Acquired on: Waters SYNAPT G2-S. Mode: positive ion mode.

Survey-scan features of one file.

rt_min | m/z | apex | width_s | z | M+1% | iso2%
10.01 | 495.305 | 6.1e2 | 8 | - | - | -
10.01 | 732.584 | 5.1e2 | 9 | - | - | -
10.01 | 430.389 | 4.6e2 | 14 | - | - | -
10.01 | 834.757 | 4.4e2 | 16 | - | - | -
10.01 | 718.561 | 4.3e2 | 9 | - | - | -
10.01 | 871.713 | 4.2e2 | 15 | - | - | -
10.01 | 704.551 | 4.1e2 | 28 | - | - | -
10.03 | 514.536 | 1.2e3 | 4 | - | - | -
10.03 | 733.539 | 6.8e2 | 8 | 1 | 48 | -
10.03 | 815.655 | 5.9e2 | 12 | - | - | -
10.03 | 782.596 | 5.3e2 | 39 | 1 | 69 | -
10.03 | 745.534 | 5.0e2 | 31 | 1 | 62 | -
10.03 | 689.482 | 4.9e2 | 16 | - | - | -
10.03 | 858.710 | 4.4e2 | 6 | - | - | -
10.03 | 807.607 | 3.8e2 | 24 | - | - | -
10.03 | 806.594 | 3.5e2 | 15 | - | - | -
10.05 | 621.378 | 8.7e2 | 8 | - | - | -
10.05 | 427.283 | 4.1e2 | 12 | - | - | -
10.05 | 622.373 | 3.6e2 | 7 | - | - | -
10.06 | 311.294 | 7.8e2 | 6 | - | - | -
10.06 | 814.585 | 7.5e2 | 16 | - | - | -
10.06 | 605.405 | 5.8e2 | 6 | - | - | -
10.06 | 801.635 | 5.7e2 | 13 | - | - | -
10.06 | 806.722 | 3.8e2 | 52 | - | - | -
10.08 | 600.439 | 1.1e3 | 7 | - | - | -
10.08 | 594.369 | 5.1e2 | 41 | - | - | -
10.08 | 335.167 | 4.1e2 | 75 | - | - | -
10.10 | 869.693 | 7.7e2 | 16 | - | - | -
10.10 | 621.365 | 6.9e2 | 26 | - | - | -
10.10 | 171.149 | 6.6e2 | 73 | - | - | -
10.10 | 795.600 | 5.9e2 | 4 | - | - | -
10.10 | 215.126 | 4.2e2 | 159 | - | - | -
10.10 | 663.464 | 3.6e2 | 11 | - | - | -
10.10 | 952.724 | 3.5e2 | 14 | - | - | -
10.11 | 733.530 | 5.1e2 | 26 | - | - | -
10.11 | 668.618 | 3.9e2 | 36 | - | - | -
10.11 | 820.619 | 3.6e2 | 6 | - | - | -
10.13 | 747.558 | 6.1e2 | 7 | - | - | -
10.13 | 717.508 | 4.5e2 | 19 | - | - | -
10.13 | 701.530 | 4.1e2 | 18 | - | - | -
10.13 | 301.075 | 3.6e2 | 71 | - | - | -
10.15 | 338.342 | 4.1e3 | 3 | - | - | -
10.15 | 782.605 | 6.0e2 | 8 | - | - | -
10.15 | 867.682 | 3.5e2 | 10 | - | - | -
10.17 | 689.488 | 6.4e2 | 8 | - | - | -
10.17 | 789.637 | 6.3e2 | 74 | - | - | -
10.17 | 439.193 | 4.3e2 | 36 | - | - | -
10.18 | 577.446 | 2.3e3 | 8 | 2 | 64 | -
10.18 | 791.561 | 1.1e3 | 6 | - | - | -
10.18 | 719.527 | 4.3e2 | 11 | - | - | -
10.18 | 826.629 | 4.2e2 | 7 | - | - | -
10.20 | 770.557 | 8.7e2 | 7 | - | - | -
10.20 | 467.455 | 4.5e2 | 7 | - | - | -
10.20 | 734.541 | 4.0e2 | 9 | - | - | -
10.20 | 794.618 | 3.8e2 | 9 | - | - | -
10.20 | 494.351 | 3.6e2 | 31 | - | - | -
10.22 | 748.539 | 1.2e3 | 6 | - | - | -
10.22 | 813.632 | 4.0e2 | 51 | - | - | -
10.22 | 870.734 | 3.8e2 | 29 | - | - | -
10.25 | 703.506 | 7.3e3 | 4 | 2 | 78 | -
10.25 | 725.518 | 3.6e3 | 5 | 1 | 44 | -
10.25 | 848.769 | 7.9e2 | 12 | 1 | 50 | 49
10.25 | 831.691 | 7.0e2 | 15 | 1 | 67 | 46
10.25 | 726.536 | 6.8e2 | 26 | 1 | 54 | -
10.25 | 836.766 | 6.5e2 | 18 | 1 | 68 | -
10.25 | 855.688 | 5.8e2 | 16 | - | - | -
10.25 | 818.611 | 5.8e2 | 8 | - | - | -
10.25 | 921.730 | 5.5e2 | 19 | - | - | -
10.25 | 827.642 | 5.5e2 | 15 | - | - | -
10.25 | 483.220 | 4.7e2 | 9 | - | - | -
10.25 | 539.385 | 4.4e2 | 9 | - | - | -
10.25 | 846.753 | 4.2e2 | 16 | 1 | 51 | -
10.25 | 787.617 | 4.0e2 | 26 | - | - | -
10.25 | 354.285 | 4.0e2 | 23 | - | - | -
10.26 | 601.436 | 6.2e2 | 20 | - | - | -
10.26 | 810.757 | 5.6e2 | 12 | - | - | -
10.26 | 312.326 | 5.0e2 | 7 | - | - | -
10.26 | 485.300 | 4.9e2 | 11 | - | - | -
10.26 | 895.716 | 4.9e2 | 25 | - | - | -
10.26 | 462.290 | 4.8e2 | 70 | - | - | -
10.26 | 908.700 | 4.7e2 | 49 | - | - | -
10.26 | 520.414 | 4.4e2 | 9 | - | - | -
10.26 | 689.479 | 4.3e2 | 23 | - | - | -
10.28 | 523.471 | 5.3e2 | 64 | - | - | -
10.28 | 795.601 | 4.1e2 | 12 | - | - | -
10.28 | 720.525 | 3.7e2 | 21 | - | - | -
10.30 | 795.727 | 4.5e2 | 22 | - | - | -
10.30 | 857.720 | 3.7e2 | 10 | - | - | -
10.30 | 512.413 | 3.6e2 | 23 | - | - | -
10.31 | 859.604 | 1.3e3 | 10 | 1 | 62 | 16
10.31 | 420.344 | 1.3e3 | 4 | - | - | -
10.31 | 466.535 | 1.1e3 | 4 | - | - | -
10.31 | 419.315 | 8.2e2 | 16 | - | - | -
10.31 | 436.319 | 7.5e2 | 4 | - | - | -
10.31 | 523.339 | 5.0e2 | 8 | - | - | -
10.31 | 776.549 | 4.5e2 | 8 | - | - | -
10.31 | 728.600 | 3.5e2 | 9 | - | - | -
10.33 | 843.682 | 1.1e3 | 18 | - | - | -
10.33 | 357.212 | 6.7e2 | 46 | - | - | -
10.33 | 870.698 | 4.7e2 | 42 | 1 | 89 | -
10.33 | 275.164 | 3.9e2 | 19 | - | - | -
10.33 | 507.319 | 3.8e2 | 11 | - | - | -
10.33 | 507.367 | 3.5e2 | 4 | - | - | -
10.33 | 825.692 | 3.5e2 | 13 | - | - | -
10.35 | 584.927 | 2.3e3 | 4 | 2 | 50 | -
10.35 | 587.548 | 5.8e2 | 15 | - | - | -
10.35 | 769.595 | 5.6e2 | 15 | - | - | -
10.35 | 816.655 | 5.5e2 | 24 | - | - | -
10.35 | 565.566 | 5.5e2 | 15 | - | - | -
10.35 | 777.563 | 4.6e2 | 18 | - | - | -
10.35 | 776.623 | 4.0e2 | 46 | - | - | -
10.35 | 813.695 | 3.8e2 | 50 | - | - | -
10.35 | 677.511 | 3.6e2 | 5 | - | - | -
10.37 | 563.415 | 2.0e3 | 4 | - | - | -
10.37 | 402.354 | 3.5e2 | 8 | - | - | -
10.38 | 540.901 | 4.6e3 | 3 | - | - | -
10.38 | 832.682 | 5.8e2 | 19 | - | - | -
10.38 | 860.611 | 5.0e2 | 20 | - | - | -
10.38 | 583.404 | 4.4e2 | 19 | - | - | -
10.38 | 809.742 | 4.1e2 | 30 | - | - | -
10.38 | 533.305 | 4.0e2 | 8 | - | - | -
10.40 | 1036.772 | 2.7e3 | 3 | 1 | 61 | -
10.40 | 1046.756 | 6.2e2 | 7 | - | - | -
10.40 | 919.695 | 5.7e2 | 22 | - | - | -
10.40 | 714.584 | 4.7e2 | 31 | - | - | -
10.40 | 790.642 | 4.2e2 | 45 | - | - | -
10.40 | 733.563 | 4.1e2 | 8 | - | - | -
10.42 | 518.889 | 5.5e3 | 3 | - | - | -
10.42 | 606.467 | 2.2e3 | 8 | 2 | 92 | -
10.42 | 1002.729 | 9.7e2 | 9 | 1 | 69 | -
10.42 | 875.579 | 4.9e2 | 11 | 1 | 70 | -
10.42 | 867.682 | 4.5e2 | 22 | - | - | -
10.42 | 652.410 | 4.0e2 | 5 | - | - | -
10.42 | 603.521 | 3.9e2 | 10 | - | - | -
10.42 | 177.113 | 3.7e2 | 54 | - | - | -
10.42 | 566.570 | 3.6e2 | 8 | - | - | -
10.43 | 496.875 | 6.3e3 | 4 | 2 | 61 | -
10.43 | 992.744 | 4.4e3 | 4 | - | - | -
10.43 | 610.183 | 3.9e3 | 9 | - | - | -
10.43 | 612.182 | 1.8e3 | 8 | 1 | 51 | 21
10.43 | 459.274 | 1.3e3 | 16 | - | - | -
10.43 | 819.607 | 8.0e2 | 12 | 1 | 30 | -
10.43 | 684.574 | 3.9e2 | 13 | - | - | -
10.43 | 313.184 | 3.8e2 | 23 | - | - | -
10.43 | 379.193 | 3.6e2 | 15 | - | - | -
10.45 | 474.862 | 4.5e3 | 4 | 2 | 49 | -
10.45 | 483.376 | 3.7e3 | 4 | - | - | -
10.45 | 611.183 | 2.5e3 | 10 | - | - | -
10.45 | 689.529 | 5.1e2 | 13 | - | - | -
10.45 | 771.560 | 3.8e2 | 39 | - | - | -
10.47 | 958.700 | 2.8e3 | 9 | 1 | 55 | 19
10.47 | 612.556 | 1.2e3 | 6 | - | - | -
10.47 | 801.697 | 7.3e2 | 39 | 1 | 44 | -
10.47 | 844.690 | 5.8e2 | 9 | - | - | -
10.47 | 827.653 | 4.5e2 | 22 | - | - | -
10.47 | 780.707 | 4.2e2 | 38 | - | - | -
10.47 | 797.744 | 4.0e2 | 26 | - | - | -
10.47 | 856.720 | 3.7e2 | 11 | - | - | -
10.49 | 230.248 | 1.0e3 | 91 | - | - | -
10.49 | 719.521 | 9.7e2 | 17 | - | - | -
10.49 | 776.541 | 8.9e2 | 5 | - | - | -
10.49 | 705.505 | 7.1e2 | 25 | - | - | -
10.49 | 810.759 | 5.9e2 | 11 | - | - | -
10.49 | 489.205 | 5.6e2 | 10 | - | - | -
10.49 | 829.649 | 5.0e2 | 20 | - | - | -
10.49 | 899.776 | 4.0e2 | 10 | - | - | -
10.49 | 829.678 | 3.8e2 | 9 | - | - | -
10.51 | 447.404 | 1.4e3 | 5 | - | - | -
10.51 | 803.648 | 9.5e2 | 17 | 1 | 44 | -
10.51 | 818.604 | 9.2e2 | 20 | 1 | 63 | -
10.51 | 815.655 | 7.7e2 | 29 | - | - | -
10.51 | 820.736 | 6.9e2 | 12 | - | - | -
10.51 | 794.719 | 6.6e2 | 31 | - | - | -
10.51 | 768.711 | 6.4e2 | 12 | - | - | -
10.51 | 577.334 | 5.6e2 | 54 | - | - | -
10.51 | 824.767 | 5.3e2 | 34 | - | - | -
10.51 | 827.706 | 5.1e2 | 40 | - | - | -
10.51 | 846.703 | 4.9e2 | 7 | - | - | -
10.51 | 703.541 | 4.8e2 | 27 | - | - | -
10.51 | 850.784 | 4.8e2 | 12 | - | - | -
10.51 | 810.598 | 4.7e2 | 8 | - | - | -
10.51 | 853.725 | 4.7e2 | 15 | - | - | -
10.51 | 864.680 | 4.5e2 | 14 | - | - | -
10.51 | 593.418 | 3.8e2 | 13 | - | - | -
10.51 | 841.722 | 3.8e2 | 38 | - | - | -
10.51 | 469.328 | 3.7e2 | 15 | - | - | -
10.53 | 914.677 | 4.9e3 | 8 | 1 | 43 | 14
10.53 | 935.599 | 6.5e2 | 8 | 1 | 50 | -
10.53 | 818.616 | 5.7e2 | 15 | - | - | -
10.53 | 776.565 | 4.4e2 | 29 | - | - | -
10.53 | 313.273 | 3.9e2 | 14 | - | - | -
10.53 | 727.539 | 3.6e2 | 28 | - | - | -
10.53 | 311.296 | 3.6e2 | 15 | - | - | -
10.57 | 870.650 | 7.3e3 | 8 | 1 | 50 | 8
10.57 | 768.592 | 6.5e2 | 9 | - | - | -
10.57 | 291.141 | 3.5e2 | 47 | - | - | -
10.58 | 684.561 | 6.9e3 | 3 | - | - | -
10.58 | 891.579 | 9.3e2 | 7 | 1 | 48 | -
10.58 | 304.300 | 8.4e2 | 58 | - | - | -
10.60 | 847.550 | 1.2e3 | 9 | 1 | 70 | -
10.60 | 393.240 | 6.9e2 | 20 | - | - | -
10.60 | 915.691 | 6.3e2 | 12 | - | - | -
10.60 | 639.488 | 6.0e2 | 13 | - | - | -
10.60 | 761.570 | 3.8e2 | 24 | - | - | -
10.60 | 720.517 | 3.6e2 | 7 | - | - | -
10.62 | 640.535 | 4.6e3 | 4 | 1 | 40 | -
10.62 | 872.656 | 7.2e2 | 14 | - | - | -
10.62 | 788.558 | 3.8e2 | 8 | - | - | -
10.62 | 842.672 | 3.7e2 | 33 | - | - | -
10.63 | 596.508 | 3.6e3 | 4 | - | - | -
10.63 | 911.657 | 7.3e2 | 4 | - | - | -
10.63 | 601.438 | 5.4e2 | 9 | - | - | -
10.63 | 822.762 | 4.5e2 | 13 | - | - | -
10.63 | 516.429 | 4.2e2 | 9 | - | - | -
10.65 | 552.483 | 2.3e3 | 4 | - | - | -
10.65 | 822.744 | 4.9e2 | 9 | - | - | -
10.65 | 808.743 | 4.4e2 | 12 | - | - | -
10.65 | 745.546 | 3.5e2 | 7 | - | - | -
10.67 | 635.486 | 2.2e3 | 9 | 2 | 92 | -
10.67 | 803.526 | 1.8e3 | 8 | 1 | 50 | 26
10.67 | 447.403 | 1.1e3 | 4 | - | - | -
10.67 | 843.689 | 7.7e2 | 12 | - | - | -
10.67 | 455.312 | 7.7e2 | 5 | - | - | -
10.67 | 509.458 | 6.0e2 | 7 | - | - | -
10.67 | 533.304 | 3.8e2 | 10 | - | - | -
10.67 | 783.726 | 3.7e2 | 22 | - | - | -
10.69 | 471.286 | 8.8e2 | 18 | 1 | 29 | -
10.69 | 787.552 | 8.0e2 | 5 | - | - | -
10.69 | 691.492 | 6.4e2 | 16 | - | - | -
10.69 | 761.501 | 5.0e2 | 6 | - | - | -
10.69 | 776.626 | 4.7e2 | 25 | - | - | -
10.69 | 731.518 | 3.8e2 | 22 | - | - | -
10.69 | 733.536 | 3.7e2 | 19 | - | - | -
10.70 | 743.525 | 1.2e3 | 9 | 1 | 49 | -
10.70 | 455.350 | 6.2e2 | 5 | - | - | -
10.70 | 675.516 | 5.7e2 | 14 | - | - | -
10.70 | 844.680 | 5.5e2 | 21 | - | - | -
10.70 | 895.708 | 5.4e2 | 11 | - | - | -
10.70 | 920.715 | 4.0e2 | 20 | - | - | -
10.70 | 817.649 | 3.7e2 | 11 | - | - | -
10.70 | 794.613 | 3.6e2 | 15 | - | - | -
10.72 | 738.571 | 8.3e3 | 10 | 1 | 49 | 11
10.72 | 715.469 | 1.3e3 | 8 | - | - | -
10.72 | 621.450 | 9.2e2 | 10 | - | - | -
10.72 | 721.539 | 4.2e2 | 11 | 1 | 68 | -
10.74 | 759.500 | 2.2e3 | 10 | 1 | 43 | -
10.74 | 732.508 | 8.0e2 | 29 | - | - | -
10.74 | 720.533 | 5.1e2 | 21 | - | - | -
10.74 | 605.471 | 4.8e2 | 8 | - | - | -
10.74 | 787.621 | 4.3e2 | 22 | - | - | -
10.75 | 699.501 | 1.4e3 | 9 | 1 | 51 | -
10.75 | 920.735 | 6.8e2 | 14 | - | - | -
10.75 | 517.335 | 4.9e2 | 19 | - | - | -
10.75 | 898.780 | 4.7e2 | 9 | - | - | -
10.75 | 717.476 | 4.0e2 | 6 | - | - | -
10.75 | 430.385 | 3.6e2 | 8 | - | - | -
10.78 | 688.485 | 1.2e3 | 14 | - | - | -
10.78 | 810.752 | 1.2e3 | 5 | - | - | -
10.78 | 796.736 | 1.0e3 | 27 | - | - | -
10.78 | 808.736 | 8.4e2 | 10 | - | - | -
10.78 | 542.566 | 8.3e2 | 5 | - | - | -
10.78 | 803.655 | 8.2e2 | 13 | - | - | -
10.78 | 455.314 | 7.3e2 | 8 | - | - | -
10.78 | 635.495 | 7.0e2 | 7 | - | - | -
10.78 | 537.486 | 6.1e2 | 35 | - | - | -
10.78 | 895.718 | 6.1e2 | 15 | - | - | -
10.78 | 522.387 | 6.0e2 | 7 | - | - | -
10.78 | 919.718 | 5.7e2 | 10 | - | - | -
10.78 | 717.509 | 5.1e2 | 16 | - | - | -
10.78 | 605.480 | 4.5e2 | 13 | - | - | -
10.78 | 831.664 | 4.5e2 | 8 | - | - | -
10.78 | 837.773 | 4.4e2 | 31 | - | - | -
10.78 | 792.708 | 4.3e2 | 54 | - | - | -
10.78 | 922.734 | 4.0e2 | 45 | - | - | -
10.78 | 903.732 | 3.5e2 | 22 | - | - | -
10.80 | 827.638 | 7.4e2 | 10 | - | - | -
10.82 | 694.545 | 5.3e3 | 9 | 1 | 39 | 9
10.82 | 715.476 | 2.0e3 | 9 | 1 | 29 | -
10.82 | 671.450 | 1.5e3 | 6 | 1 | 34 | -
10.82 | 884.668 | 1.2e3 | 3 | 1 | 63 | -
10.82 | 655.475 | 1.2e3 | 11 | 1 | 55 | -
10.82 | 716.476 | 7.8e2 | 13 | - | - | -
10.82 | 678.443 | 5.8e2 | 4 | - | - | -
10.82 | 661.464 | 5.5e2 | 4 | - | - | -
10.82 | 677.441 | 5.1e2 | 9 | - | - | -
10.82 | 700.573 | 4.9e2 | 15 | - | - | -
10.82 | 845.708 | 4.5e2 | 17 | - | - | -
10.82 | 789.628 | 4.3e2 | 15 | - | - | -
10.82 | 740.583 | 4.0e2 | 9 | - | - | -
10.82 | 600.520 | 3.8e2 | 12 | - | - | -
10.82 | 351.141 | 3.7e2 | 39 | - | - | -
10.83 | 703.451 | 8.6e2 | 8 | - | - | -
10.83 | 841.667 | 6.3e2 | 34 | 1 | 69 | -
10.83 | 776.543 | 4.7e2 | 12 | - | - | -
10.83 | 301.075 | 4.3e2 | 23 | - | - | -
10.83 | 816.656 | 4.2e2 | 35 | - | - | -
10.83 | 677.515 | 3.9e2 | 14 | - | - | -
10.83 | 783.731 | 3.6e2 | 12 | - | - | -
10.85 | 650.519 | 1.2e3 | 10 | 1 | 41 | -
10.85 | 521.387 | 9.0e2 | 6 | - | - | -
10.85 | 793.599 | 8.8e2 | 7 | - | - | -
10.85 | 493.352 | 8.1e2 | 8 | - | - | -
10.85 | 523.473 | 7.2e2 | 12 | - | - | -
10.85 | 522.475 | 5.0e2 | 6 | - | - | -
10.85 | 853.726 | 4.2e2 | 28 | - | - | -
10.87 | 845.685 | 5.5e2 | 14 | - | - | -
10.87 | 748.554 | 4.6e2 | 21 | - | - | -
10.87 | 921.745 | 4.2e2 | 20 | - | - | -
10.87 | 780.701 | 4.1e2 | 46 | - | - | -
10.87 | 683.515 | 3.7e2 | 10 | - | - | -
10.87 | 677.476 | 3.5e2 | 5 | - | - | -
10.87 | 893.699 | 3.5e2 | 18 | - | - | -
10.89 | 611.448 | 1.1e3 | 8 | - | - | -
10.89 | 733.516 | 5.6e2 | 10 | - | - | -
10.89 | 539.373 | 5.2e2 | 8 | - | - | -
10.89 | 627.428 | 4.9e2 | 10 | - | - | -
10.89 | 557.408 | 3.7e2 | 83 | - | - | -
10.90 | 840.639 | 2.0e3 | 4 | - | - | -
10.90 | 671.444 | 7.2e2 | 4 | - | - | -
10.90 | 820.644 | 5.3e2 | 8 | - | - | -
10.90 | 830.667 | 3.9e2 | 13 | - | - | -
10.90 | 814.597 | 3.5e2 | 23 | - | - | -
10.92 | 505.183 | 8.2e2 | 163 | - | - | -
10.92 | 131.064 | 4.8e2 | 8 | - | - | -
10.94 | 559.517 | 7.7e2 | 6 | 1 | 34 | -
10.94 | 900.799 | 5.3e2 | 73 | - | - | -
10.94 | 537.394 | 4.8e2 | 8 | - | - | -
10.95 | 841.669 | 8.9e2 | 4 | - | - | -
10.95 | 537.533 | 5.2e2 | 9 | - | - | -
10.95 | 840.647 | 4.4e2 | 12 | - | - | -
10.95 | 656.493 | 4.4e2 | 29 | - | - | -
10.95 | 575.496 | 4.3e2 | 11 | - | - | -
10.95 | 553.371 | 3.9e2 | 6 | - | - | -
10.95 | 789.605 | 3.8e2 | 18 | - | - | -
10.97 | 796.614 | 2.4e3 | 3 | 1 | 49 | -
10.97 | 664.509 | 2.2e3 | 12 | 2 | 84 | -
10.99 | 593.418 | 8.3e3 | 7 | 1 | 26 | 12
10.99 | 577.444 | 3.6e3 | 9 | 1 | 41 | -
10.99 | 572.488 | 3.6e3 | 8 | 1 | 30 | -
10.99 | 383.315 | 1.9e3 | 7 | 1 | 25 | -
10.99 | 532.471 | 4.0e2 | 9 | - | - | -
11.01 | 696.649 | 2.1e3 | 10 | 1 | 48 | -
11.01 | 848.771 | 6.1e2 | 10 | - | - | -
11.01 | 818.613 | 3.7e2 | 11 | - | - | -
11.02 | 439.196 | 5.9e2 | 21 | - | - | -
11.02 | 1148.745 | 4.2e2 | 6 | - | - | -
11.02 | 681.491 | 3.9e2 | 7 | - | - | -
11.02 | 717.557 | 3.8e2 | 26 | - | - | -
11.02 | 804.652 | 3.7e2 | 14 | - | - | -
11.02 | 871.741 | 3.5e2 | 27 | - | - | -
11.05 | 469.328 | 3.9e3 | 14 | 1 | 35 | -
11.05 | 485.302 | 3.8e3 | 15 | 1 | 28 | 13
11.05 | 708.510 | 1.2e3 | 5 | 1 | 48 | -
11.05 | 731.490 | 1.0e3 | 7 | - | - | -
11.05 | 1131.770 | 7.8e2 | 7 | 1 | 73 | -
11.05 | 808.737 | 7.7e2 | 16 | - | - | -
11.05 | 768.703 | 6.9e2 | 12 | - | - | -
11.05 | 855.682 | 6.5e2 | 17 | - | - | -
11.05 | 895.713 | 6.1e2 | 7 | 1 | 47 | -
11.05 | 447.346 | 6.0e2 | 12 | - | - | -
11.05 | 736.546 | 5.6e2 | 7 | 1 | 59 | -
11.05 | 797.735 | 5.3e2 | 23 | - | - | -
11.05 | 723.483 | 5.2e2 | 8 | - | - | -
11.05 | 871.710 | 5.1e2 | 13 | - | - | -
11.05 | 354.285 | 4.9e2 | 33 | - | - | -
11.05 | 639.494 | 4.5e2 | 9 | - | - | -
11.05 | 813.636 | 4.0e2 | 44 | 1 | 81 | -
11.05 | 901.801 | 3.5e2 | 62 | - | - | -
11.07 | 752.587 | 2.5e3 | 6 | 1 | 54 | -
11.07 | 607.391 | 2.4e3 | 7 | 1 | 63 | -
11.07 | 680.479 | 1.2e3 | 7 | - | - | -
11.07 | 721.507 | 1.2e3 | 8 | 1 | 59 | -
11.07 | 495.267 | 9.2e2 | 6 | - | - | -
11.07 | 621.368 | 4.2e2 | 13 | - | - | -
11.07 | 1147.744 | 3.6e2 | 7 | - | - | -
11.09 | 551.328 | 9.8e2 | 9 | - | - | -
11.09 | 747.551 | 5.7e2 | 33 | - | - | -
11.09 | 733.505 | 4.9e2 | 7 | - | - | -
11.09 | 827.655 | 3.9e2 | 31 | - | - | -
11.12 | 776.547 | 3.5e2 | 14 | - | - | -
11.14 | 638.483 | 6.4e2 | 24 | - | - | -
11.14 | 857.704 | 5.6e2 | 19 | - | - | -
11.15 | 810.759 | 7.0e2 | 7 | - | - | -
11.15 | 666.639 | 5.8e2 | 11 | 1 | 49 | -
11.15 | 577.335 | 5.1e2 | 21 | - | - | -
11.15 | 745.589 | 4.8e2 | 9 | - | - | -
11.15 | 727.533 | 3.7e2 | 11 | - | - | -
11.17 | 708.561 | 2.3e3 | 4 | - | - | -
11.17 | 464.349 | 8.8e2 | 4 | - | - | -
11.17 | 820.644 | 3.7e2 | 11 | - | - | -
11.17 | 740.637 | 3.6e2 | 27 | - | - | -
11.19 | 494.565 | 2.5e3 | 5 | 1 | 41 | -
11.19 | 351.017 | 7.1e2 | 23 | - | - | -
11.19 | 895.708 | 6.4e2 | 10 | - | - | -
11.19 | 395.167 | 5.0e2 | 53 | - | - | -
11.19 | 739.572 | 3.8e2 | 48 | - | - | -
11.21 | 449.361 | 6.4e2 | 6 | - | - | -
11.21 | 580.515 | 5.3e2 | 6 | - | - | -
11.21 | 787.581 | 4.8e2 | 20 | - | - | -
11.21 | 738.564 | 4.6e2 | 8 | - | - | -
